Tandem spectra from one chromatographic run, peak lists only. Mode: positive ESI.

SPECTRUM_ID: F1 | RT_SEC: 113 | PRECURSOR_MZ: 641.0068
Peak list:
Mz:641.006 | y:62
Mz:638.258 | y:25
Mz:603.032 | y:22
Mz:602.023 | y:100
Mz:582.020 | y:27
Mz:562.006 | y:16
Mz:555.768 | y:18
Mz:542.015 | y:17
Mz:531.760 | y:16
Mz:521.747 | y:14
Mz:507.336 | y:15
Mz:464.279 | y:13
Mz:437.982 | y:19
Mz:418.874 | y:18
Mz:403.249 | y:19
Mz:367.989 | y:13
Mz:354.896 | y:19
Mz:201.958 | y:19

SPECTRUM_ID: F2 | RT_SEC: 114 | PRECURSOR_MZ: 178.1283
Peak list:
Mz:149.977 | y:8
Mz:137.968 | y:13
Mz:136.930 | y:14
Mz:135.078 | y:10
Mz:132.079 | y:10
Mz:119.049 | y:100
Mz:117.068 | y:13
Mz:114.952 | y:8
Mz:91.054 | y:33

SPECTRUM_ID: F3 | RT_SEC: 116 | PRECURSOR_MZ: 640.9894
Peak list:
Mz:604.017 | y:37
Mz:603.022 | y:31
Mz:602.019 | y:100
Mz:584.022 | y:48
Mz:582.019 | y:87
Mz:542.544 | y:33
Mz:529.998 | y:37
Mz:501.962 | y:37
Mz:494.597 | y:30
Mz:401.910 | y:27
Mz:356.937 | y:33
Mz:351.959 | y:36
Mz:309.947 | y:45
Mz:272.941 | y:27
Mz:246.895 | y:49
Mz:245.931 | y:28
Mz:244.919 | y:27
Mz:167.940 | y:37

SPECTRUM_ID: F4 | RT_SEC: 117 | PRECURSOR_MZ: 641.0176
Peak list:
Mz:641.008 | y:100
Mz:602.848 | y:23
Mz:602.023 | y:62
Mz:597.013 | y:17
Mz:595.956 | y:26
Mz:539.951 | y:16
Mz:439.991 | y:19
Mz:435.973 | y:28
Mz:416.009 | y:16
Mz:393.973 | y:23
Mz:383.166 | y:18
Mz:371.965 | y:21
Mz:341.813 | y:23
Mz:300.967 | y:17
Mz:289.948 | y:23
Mz:265.942 | y:31
Mz:183.981 | y:21
Mz:172.994 | y:16

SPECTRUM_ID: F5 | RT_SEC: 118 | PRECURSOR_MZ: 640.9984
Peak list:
Mz:641.001 | y:100
Mz:617.979 | y:42
Mz:603.018 | y:45
Mz:602.029 | y:90
Mz:599.582 | y:36
Mz:582.006 | y:31
Mz:580.160 | y:22
Mz:520.720 | y:22
Mz:499.973 | y:21
Mz:439.078 | y:39
Mz:420.224 | y:43
Mz:373.949 | y:25
Mz:373.928 | y:24
Mz:363.957 | y:29
Mz:340.813 | y:21
Mz:314.853 | y:36
Mz:267.943 | y:48
Mz:252.924 | y:26

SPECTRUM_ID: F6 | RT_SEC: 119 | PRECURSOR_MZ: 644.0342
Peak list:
Mz:641.509 | y:54
Mz:641.021 | y:33
Mz:640.994 | y:38
Mz:639.974 | y:15
Mz:637.970 | y:15
Mz:602.156 | y:14
Mz:602.024 | y:100
Mz:601.771 | y:13
Mz:567.893 | y:20
Mz:563.021 | y:18
Mz:517.534 | y:21
Mz:515.782 | y:22
Mz:366.865 | y:15
Mz:351.962 | y:15
Mz:297.132 | y:14
Mz:288.932 | y:19
Mz:288.046 | y:18
Mz:268.984 | y:20

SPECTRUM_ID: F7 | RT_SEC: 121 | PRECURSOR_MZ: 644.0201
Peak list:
Mz:644.014 | y:100
Mz:641.535 | y:8
Mz:641.497 | y:13
Mz:641.222 | y:9
Mz:641.002 | y:41
Mz:603.022 | y:12
Mz:602.025 | y:32
Mz:576.872 | y:11
Mz:562.255 | y:8
Mz:562.013 | y:7
Mz:542.019 | y:9
Mz:539.099 | y:8
Mz:517.001 | y:9
Mz:412.830 | y:8
Mz:389.980 | y:7
Mz:339.223 | y:10
Mz:331.963 | y:9
Mz:313.211 | y:10

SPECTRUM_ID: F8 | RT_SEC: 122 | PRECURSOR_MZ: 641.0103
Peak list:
Mz:641.002 | y:100
Mz:637.972 | y:18
Mz:627.946 | y:12
Mz:602.017 | y:73
Mz:593.041 | y:15
Mz:585.015 | y:22
Mz:582.013 | y:15
Mz:551.950 | y:19
Mz:540.323 | y:13
Mz:539.982 | y:17
Mz:538.018 | y:18
Mz:533.874 | y:17
Mz:498.510 | y:18
Mz:457.975 | y:18
Mz:391.990 | y:18
Mz:371.972 | y:11
Mz:241.939 | y:18
Mz:202.974 | y:15

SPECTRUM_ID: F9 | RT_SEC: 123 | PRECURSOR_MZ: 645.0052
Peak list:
Mz:643.216 | y:31
Mz:642.011 | y:100
Mz:638.969 | y:51
Mz:618.858 | y:41
Mz:603.067 | y:41
Mz:602.022 | y:53
Mz:568.813 | y:46
Mz:549.791 | y:31
Mz:518.002 | y:47
Mz:497.233 | y:36
Mz:497.169 | y:42
Mz:477.878 | y:39
Mz:470.893 | y:42
Mz:439.917 | y:66
Mz:403.857 | y:42
Mz:288.932 | y:29
Mz:284.894 | y:41

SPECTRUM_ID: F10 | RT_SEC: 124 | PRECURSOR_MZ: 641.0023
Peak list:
Mz:641.005 | y:100
Mz:602.020 | y:67
Mz:599.818 | y:14
Mz:594.995 | y:16
Mz:574.345 | y:20
Mz:566.973 | y:13
Mz:476.491 | y:20
Mz:354.224 | y:22
Mz:353.948 | y:13
Mz:340.022 | y:16
Mz:339.170 | y:20
Mz:329.960 | y:13
Mz:308.992 | y:13
Mz:290.980 | y:16
Mz:255.941 | y:17
Mz:219.888 | y:14
Mz:212.903 | y:15
Mz:149.942 | y:15

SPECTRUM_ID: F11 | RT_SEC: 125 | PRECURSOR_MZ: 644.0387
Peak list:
Mz:642.258 | y:37
Mz:641.009 | y:100
Mz:619.999 | y:37
Mz:617.631 | y:43
Mz:602.028 | y:100
Mz:600.436 | y:43
Mz:468.219 | y:40
Mz:466.804 | y:39
Mz:355.404 | y:50
Mz:352.952 | y:40
Mz:340.158 | y:39
Mz:275.939 | y:34
Mz:273.919 | y:40
Mz:268.925 | y:34
Mz:254.930 | y:36
Mz:247.930 | y:40
Mz:246.920 | y:53
Mz:119.000 | y:41

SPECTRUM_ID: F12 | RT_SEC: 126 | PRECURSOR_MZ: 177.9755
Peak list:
Mz:173.942 | y:28
Mz:167.024 | y:28
Mz:155.980 | y:34
Mz:149.021 | y:52
Mz:136.932 | y:20
Mz:119.051 | y:100
Mz:99.987 | y:22
Mz:91.056 | y:32

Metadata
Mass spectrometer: maXis
Study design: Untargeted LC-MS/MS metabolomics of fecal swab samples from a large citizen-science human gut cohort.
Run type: blank
Project: AmericanGut3K dataset
Keywords: Fecal
